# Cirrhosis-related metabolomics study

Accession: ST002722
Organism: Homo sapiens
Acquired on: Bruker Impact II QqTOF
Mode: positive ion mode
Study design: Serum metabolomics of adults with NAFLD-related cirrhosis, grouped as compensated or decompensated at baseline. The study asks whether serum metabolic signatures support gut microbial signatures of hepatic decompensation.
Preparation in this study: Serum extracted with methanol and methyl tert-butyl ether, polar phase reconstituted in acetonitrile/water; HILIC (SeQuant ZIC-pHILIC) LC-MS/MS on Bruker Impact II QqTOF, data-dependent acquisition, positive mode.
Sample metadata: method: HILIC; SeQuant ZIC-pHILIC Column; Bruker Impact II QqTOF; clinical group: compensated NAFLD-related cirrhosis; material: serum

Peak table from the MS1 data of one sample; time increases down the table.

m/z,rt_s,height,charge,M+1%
73.069,1396,5.9e2,-,-
116.991,1398,4.9e2,-,-
173.990,1399,5.3e2,-,-
177.013,1399,6.2e2,-,-
305.974,1399,9.0e2,-,-
329.218,1400,5.8e2,-,-
311.209,1400,1.1e3,-,-
128.075,1400,6.6e2,-,-
128.076,1403,4.0e2,-,-
305.969,1403,5.0e2,-,-
140.074,1404,5.7e2,-,-
116.991,1405,6.3e2,-,-
177.013,1406,5.8e2,-,-
125.075,1407,6.6e2,-,-
82.030,1407,7.6e2,-,-
311.207,1408,1.5e3,-,-
305.973,1408,7.2e2,-,-
173.990,1409,6.1e2,-,-
163.024,1411,1.1e3,-,-
125.076,1411,5.5e2,-,-
219.059,1411,5.2e2,-,-
177.013,1412,7.6e2,-,-
305.974,1414,6.9e2,-,-
217.044,1415,8.4e2,-,-
116.991,1415,6.6e2,-,-
175.035,1416,7.0e2,-,-
305.974,1418,7.5e2,-,-
329.218,1418,6.4e2,-,-
217.044,1419,6.9e2,-,-
143.059,1419,6.7e2,-,-
128.076,1420,5.2e2,-,-
172.995,1420,5.3e2,-,-
219.059,1423,5.1e2,-,-
126.059,1426,4.5e2,-,-
159.002,1426,7.7e2,-,-
125.076,1427,7.2e2,-,-
175.033,1427,6.9e2,-,-
116.990,1429,5.6e2,-,-
305.973,1430,6.0e2,-,-
177.013,1430,5.6e2,-,-
329.219,1432,7.5e2,-,-
125.076,1432,4.5e2,-,-
143.059,1434,6.6e2,-,-
175.033,1435,8.1e2,-,-
128.075,1435,7.3e2,-,-
140.073,1435,4.6e2,-,-
173.990,1436,5.0e2,-,-
312.211,1437,4.7e2,-,-
132.107,1437,4.5e2,-,-
73.069,1437,5.2e2,-,-
177.012,1437,4.4e2,-,-
116.991,1439,6.9e2,-,-
125.077,1439,5.8e2,-,-
82.030,1446,1.2e3,-,-
128.076,1446,6.0e2,-,-
73.068,1446,4.7e2,-,-
219.060,1447,4.1e2,-,-
217.044,1448,7.9e2,-,-
235.055,1448,5.7e2,-,-
305.973,1449,6.2e2,-,-
177.013,1449,5.2e2,-,-
116.990,1450,6.6e2,-,-
329.218,1450,6.3e2,-,-
159.002,1452,5.2e2,-,-
173.991,1453,4.6e2,-,-
125.076,1454,7.3e2,-,-
305.975,1455,6.0e2,-,-
73.069,1455,4.7e2,-,-
143.059,1457,7.2e2,-,-
329.216,1457,5.7e2,-,-
177.013,1458,6.5e2,-,-
219.059,1461,4.4e2,-,-
116.990,1462,5.7e2,-,-
305.972,1463,5.2e2,-,-
81.035,1463,8.7e2,-,-
177.013,1465,5.7e2,-,-
73.068,1465,4.7e2,-,-
173.990,1468,5.7e2,-,-
132.107,1470,5.2e2,-,-
329.218,1470,6.6e2,-,-
72.084,1471,4.2e2,-,-
128.075,1472,5.1e2,-,-
217.044,1474,6.7e2,-,-
159.002,1474,7.7e2,-,-
125.075,1474,6.7e2,-,-
177.012,1474,5.5e2,-,-
305.973,1476,8.6e2,-,-
73.068,1479,5.4e2,-,-
140.074,1479,5.2e2,-,-
125.075,1480,4.9e2,-,-
128.076,1481,5.1e2,-,-
82.030,1484,7.3e2,-,-
173.990,1484,6.4e2,-,-
329.218,1485,7.6e2,-,-
125.076,1485,6.1e2,-,-
177.012,1487,5.8e2,-,-
128.075,1488,8.0e2,-,-
305.973,1489,5.5e2,-,-
140.074,1490,5.0e2,-,-
125.075,1494,7.1e2,-,-
82.030,1498,8.5e2,-,-
116.990,1498,6.5e2,-,-
132.107,1498,5.1e2,-,-
73.068,1500,4.7e2,-,-
159.002,1501,7.5e2,-,-
219.061,1502,4.4e2,-,-
329.219,1503,6.6e2,-,-
128.076,1503,7.4e2,-,-
175.033,1503,6.0e2,-,-
81.035,1506,9.2e2,-,-
73.068,1506,6.2e2,-,-
175.034,1507,5.5e2,-,-
125.076,1507,4.9e2,-,-
163.024,1509,6.4e2,-,-
217.044,1509,6.7e2,-,-
159.056,1510,4.9e2,-,-
163.024,1514,6.0e2,-,-
305.974,1514,5.1e2,-,-
128.076,1517,7.0e2,-,-
140.075,1518,5.1e2,-,-
73.068,1518,5.3e2,-,-
177.013,1518,5.3e2,-,-
305.973,1518,5.2e2,-,-
221.093,1518,4.6e2,-,-
159.002,1518,6.7e2,-,-
128.076,1522,4.7e2,-,-
311.207,1522,1.4e3,-,-
221.093,1522,5.2e2,-,-
329.218,1525,8.4e2,-,-
163.024,1525,8.2e2,-,-
221.094,1525,6.6e2,-,-
305.974,1525,5.8e2,-,-
141.044,1525,4.8e2,-,-
203.082,1525,8.0e2,-,-
201.067,1526,6.4e2,-,-
132.107,1526,5.0e2,-,-
159.056,1527,5.9e2,-,-
217.044,1527,8.1e2,-,-
73.069,1528,4.7e2,-,-
305.974,1529,4.7e2,-,-
177.013,1531,5.4e2,-,-
81.035,1532,8.2e2,-,-
128.075,1533,7.1e2,-,-
159.002,1533,6.8e2,-,-
141.045,1533,4.9e2,-,-
175.033,1534,6.6e2,-,-
172.995,1537,5.9e2,-,-
82.030,1539,8.2e2,-,-
175.033,1540,7.0e2,-,-
126.060,1541,4.7e2,-,-
159.002,1545,5.6e2,-,-
329.218,1545,6.9e2,-,-
132.106,1547,5.7e2,-,-
104.997,1547,8.8e2,-,-
177.013,1547,5.7e2,-,-
157.979,1549,3.7e2,-,-
329.218,1550,6.4e2,-,-
217.044,1551,6.2e2,-,-
73.069,1554,5.6e2,-,-
81.035,1555,8.8e2,-,-
159.002,1555,6.6e2,-,-
132.107,1557,5.6e2,-,-
175.034,1558,6.2e2,-,-
172.995,1558,4.6e2,-,-
104.997,1558,7.0e2,-,-
125.076,1561,5.1e2,-,-
82.030,1562,5.8e2,-,-
201.066,1562,4.9e2,-,-
163.024,1562,7.6e2,-,-
201.103,1564,5.3e2,-,-
128.075,1565,4.8e2,-,-
173.991,1566,5.5e2,-,-
125.076,1566,4.3e2,-,-
73.068,1569,8.5e2,-,-
82.030,1570,5.8e2,-,-
116.991,1570,3.5e2,-,-
305.974,1571,5.5e2,-,-
128.075,1571,4.3e2,-,-
219.078,1572,5.1e2,-,-
159.002,1574,6.7e2,-,-
125.076,1574,4.3e2,-,-
177.013,1575,4.6e2,-,-
132.107,1576,5.6e2,-,-
81.035,1576,6.5e2,-,-
201.067,1577,8.8e2,-,-
104.997,1577,7.7e2,-,-
163.024,1577,6.6e2,-,-
161.035,1578,5.8e2,-,-
175.034,1578,7.2e2,-,-
128.075,1578,5.4e2,-,-
329.217,1579,4.6e2,-,-
177.012,1579,4.6e2,-,-
125.076,1580,5.2e2,-,-
161.036,1581,4.5e2,-,-
73.068,1583,5.5e2,-,-
217.044,1584,7.6e2,-,-
311.207,1584,1.5e3,-,-
175.033,1584,6.4e2,-,-
219.078,1584,6.3e2,-,-
161.071,1585,4.4e2,-,-
141.045,1586,8.7e2,-,-
125.076,1586,5.2e2,-,-
163.024,1587,7.6e2,-,-
82.030,1588,7.1e2,-,-
177.013,1588,6.3e2,-,-
201.102,1588,4.9e2,-,-
73.068,1591,5.3e2,-,-
173.990,1591,4.3e2,-,-
217.044,1591,8.3e2,-,-
125.076,1593,7.8e2,-,-
172.995,1593,5.3e2,-,-
173.991,1593,4.8e2,-,-
132.106,1594,5.0e2,-,-
237.070,1595,4.5e2,-,-
81.035,1596,6.3e2,-,-
329.218,1597,6.9e2,-,-
163.024,1597,6.1e2,-,-
175.034,1599,6.1e2,-,-
161.035,1599,4.4e2,-,-
73.068,1601,6.9e2,-,-
315.238,1603,1.2e3,-,-
201.066,1604,8.3e2,-,-
140.074,1605,4.0e2,-,-
128.076,1606,5.6e2,-,-
221.091,1607,8.7e2,-,-
219.077,1607,6.9e2,-,-
172.995,1607,5.5e2,-,-
175.033,1608,7.8e2,-,-
81.035,1608,6.7e2,-,-
201.103,1609,5.6e2,-,-
73.068,1613,6.3e2,-,-
81.035,1613,8.8e2,-,-
104.997,1613,7.9e2,-,-
162.040,1614,5.8e2,-,-
203.082,1615,1.2e3,-,-
163.023,1615,6.7e2,-,-
219.079,1616,7.9e2,-,-
132.107,1616,5.8e2,-,-
125.075,1617,8.2e2,-,-
128.076,1620,5.7e2,-,-
157.023,1620,9.8e2,-,-
201.103,1621,5.8e2,-,-
177.013,1621,5.4e2,-,-
221.093,1621,1.0e3,-,-
177.068,1621,5.1e2,-,-
162.040,1622,4.2e2,-,-
172.995,1622,5.8e2,-,-
161.071,1622,5.2e2,-,-
143.024,1622,4.6e2,-,-
173.991,1623,7.0e2,-,-
219.078,1624,6.8e2,-,-
177.012,1624,5.9e2,-,-
141.045,1624,8.5e2,-,-
73.069,1626,4.4e2,-,-
161.035,1626,5.9e2,-,-
172.995,1626,4.5e2,-,-
126.060,1626,4.0e2,-,-
159.002,1627,6.5e2,-,-
82.030,1629,1.1e3,-,-
128.076,1630,5.5e2,-,-
159.056,1631,1.3e3,-,-
163.025,1631,5.7e2,-,-
217.044,1633,5.2e2,-,-
104.996,1634,5.4e2,-,-
128.074,1634,7.1e2,-,-
175.033,1636,7.4e2,-,-
163.024,1637,5.9e2,-,-
159.002,1639,6.1e2,-,-
82.030,1640,8.2e2,-,-
104.997,1640,5.3e2,-,-
221.094,1641,5.7e2,-,-
81.035,1641,7.8e2,-,-
125.076,1641,7.3e2,-,-
476.286,1641,5.9e2,-,-
161.071,1643,6.8e2,-,-
143.059,1644,1.3e3,-,-
116.991,1644,3.8e2,-,-
73.069,1646,5.4e2,-,-
663.466,1648,6.5e2,-,-
251.188,1649,4.8e2,-,-
177.062,1650,9.0e2,-,-
315.238,1650,6.7e2,-,-
131.123,1651,6.8e2,-,-
193.164,1651,8.6e2,-,-
277.187,1651,4.0e2,-,-
147.119,1652,5.7e2,-,-
171.108,1652,4.6e2,-,-
163.080,1652,4.1e2,-,-
149.029,1653,1.2e3,-,-
155.112,1653,6.9e2,-,-
327.014,1653,6.4e2,-,-
177.059,1653,1.0e3,-,-
149.065,1654,7.0e2,-,-
226.186,1654,6.4e2,-,-
476.286,1654,6.2e2,-,-
435.256,1655,1.0e3,-,-
132.108,1657,5.2e2,-,-
172.139,1658,9.3e2,-,-
681.492,1658,8.1e2,-,-
437.272,1658,5.8e2,-,-
205.092,1658,6.9e2,-,-
428.286,1659,8.7e2,-,-
417.249,1659,3.8e2,-,-
294.213,1660,4.6e2,-,-
229.205,1662,1.6e3,-,-
244.198,1663,7.2e2,-,-
229.187,1663,6.6e2,-,-
111.121,1663,5.3e2,-,-
415.217,1664,7.7e2,-,-
149.065,1664,5.0e2,-,-
73.068,1665,9.1e2,-,-
294.958,1665,5.0e2,-,-
417.248,1666,6.5e2,-,-
131.123,1666,4.5e2,-,-
454.300,1667,5.7e2,-,-
98.979,1667,4.5e2,-,-
95.090,1668,4.6e2,-,-
681.493,1670,9.8e2,-,-
417.245,1670,5.4e2,-,-
329.218,1671,3.5e2,-,-
476.284,1672,6.2e2,-,-
226.186,1672,5.2e2,-,-
311.207,1673,7.6e2,-,-
91.058,1673,5.2e2,-,-
294.957,1673,4.6e2,-,-
200.171,1673,1.5e3,-,-
132.107,1673,5.5e2,-,-
459.255,1673,5.8e2,-,-
338.349,1674,1.2e3,-,-
109.106,1674,6.3e2,-,-
251.188,1675,7.5e2,-,-
433.245,1675,4.0e2,-,-
277.185,1675,4.6e2,-,-
415.217,1675,7.0e2,-,-
193.164,1675,6.6e2,-,-
172.137,1677,7.6e2,-,-
98.980,1678,5.4e2,-,-
437.270,1679,4.4e2,-,-
454.299,1680,5.5e2,-,-
338.350,1682,8.8e2,-,-
277.185,1682,4.5e2,-,-
663.462,1683,6.2e2,-,-
132.107,1683,5.5e2,-,-
211.175,1686,1.0e3,-,-
272.975,1686,5.5e2,-,-
111.121,1686,5.2e2,-,-
115.116,1688,7.8e2,-,-
222.154,1688,5.2e2,-,-
205.092,1688,7.5e2,-,-
327.015,1688,6.4e2,-,-
177.060,1689,8.0e2,-,-
193.164,1690,5.1e2,-,-
125.075,1690,4.9e2,-,-
313.150,1690,8.8e2,-,-
436.261,1690,5.4e2,-,-
91.058,1690,4.4e2,-,-
172.139,1691,9.2e2,-,-
329.012,1691,5.0e2,-,-
107.971,1691,1.3e3,-,-
294.958,1691,7.8e2,-,-
171.108,1693,6.1e2,-,-
109.105,1694,5.0e2,-,-
226.187,1694,4.8e2,-,-
454.300,1695,5.6e2,-,-
194.123,1695,3.7e2,-,-
429.288,1695,3.8e2,-,-
436.264,1695,5.8e2,-,-
459.259,1697,8.2e2,-,-
272.977,1698,9.1e2,-,-
681.500,1698,6.4e2,-,-
132.107,1698,5.3e2,-,-
428.285,1698,1.2e3,-,-
437.274,1698,7.7e2,-,-
91.059,1698,3.9e2,-,-
393.247,1698,1.2e3,-,-
411.258,1699,9.9e2,-,-
155.112,1699,6.7e2,-,-
476.286,1699,8.2e2,-,-
435.259,1701,1.5e3,-,-
433.243,1702,5.7e2,-,-
177.061,1705,6.8e2,-,-
454.302,1705,6.7e2,-,-
109.105,1705,6.5e2,-,-
83.026,1706,8.5e2,-,-
456.312,1709,4.0e2,-,-
313.149,1710,7.1e2,-,-
155.112,1710,5.5e2,-,-
315.239,1712,2.1e3,-,-
311.207,1712,1.6e3,-,-
452.285,1714,1.5e3,-,-
524.380,1715,7.8e2,-,-
432.245,1715,7.5e2,-,-
121.128,1716,6.0e2,-,-
268.021,1717,4.6e2,-,-
329.218,1717,4.4e2,-,-
125.076,1717,6.3e2,-,-
452.281,1718,9.7e2,-,-
417.247,1718,8.7e2,-,-
313.152,1718,6.1e2,-,-
200.171,1718,3.8e2,-,-
